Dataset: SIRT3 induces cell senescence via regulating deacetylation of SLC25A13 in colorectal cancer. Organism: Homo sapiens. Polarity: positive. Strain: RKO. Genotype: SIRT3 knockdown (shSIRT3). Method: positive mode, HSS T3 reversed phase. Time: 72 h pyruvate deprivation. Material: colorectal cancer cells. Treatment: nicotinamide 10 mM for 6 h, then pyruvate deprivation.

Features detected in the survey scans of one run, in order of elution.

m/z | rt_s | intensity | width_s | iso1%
88.0759 | 132 | 2.0e6 | 59 | -
756.2498 | 132 | 1.9e6 | 6 | 36
128.0449 | 132 | 1.8e6 | 8 | -
365.1105 | 132 | 1.6e6 | 8 | -
184.0456 | 132 | 1.1e6 | 9 | -
317.1008 | 132 | 1.0e6 | 20 | -
150.0631 | 132 | 6.5e5 | 14 | -
151.0478 | 132 | 5.6e5 | 4 | -
168.0495 | 132 | 5.5e5 | 11 | -
152.0483 | 133 | 2.9e6 | 13 | 8
417.1218 | 133 | 1.2e6 | 8 | -
266.0732 | 133 | 1.1e6 | 7 | -
152.0416 | 133 | 8.5e5 | 8 | -
206.0649 | 133 | 6.7e5 | 21 | -
476.0901 | 134 | 4.4e6 | 10 | 20
301.1061 | 134 | 4.3e6 | 11 | 11
152.1180 | 134 | 1.4e6 | 12 | -
96.8417 | 134 | 1.1e6 | 3 | -
487.1758 | 135 | 4.1e6 | 6 | 22
95.0241 | 135 | 8.6e5 | 13 | -
114.0313 | 135 | 6.5e5 | 5 | -
551.1738 | 135 | 6.4e5 | 7 | -
134.0307 | 135 | 3.9e5 | 10 | -
151.8141 | 135 | 3.7e5 | 6 | -
113.0474 | 135 | 3.6e5 | 6 | -
96.0081 | 136 | 1.5e6 | 16 | -
108.0443 | 136 | 1.2e6 | 25 | -
172.0595 | 136 | 1.1e6 | 23 | -
113.0384 | 136 | 5.8e5 | 12 | -
212.9582 | 136 | 5.0e5 | 6 | -
215.0152 | 136 | 4.2e5 | 7 | -
214.9965 | 136 | 3.4e5 | 4 | -
102.0549 | 136 | 5.2e6 | 19 | -
474.0918 | 136 | 1.9e6 | 5 | -
172.0394 | 136 | 1.5e6 | 23 | -
87.0265 | 136 | 1.4e6 | 13 | -
123.0437 | 136 | 8.9e5 | 57 | -
105.0014 | 136 | 4.0e5 | 9 | -
217.1285 | 136 | 3.8e5 | 8 | -
388.1075 | 136 | 3.5e5 | 6 | -
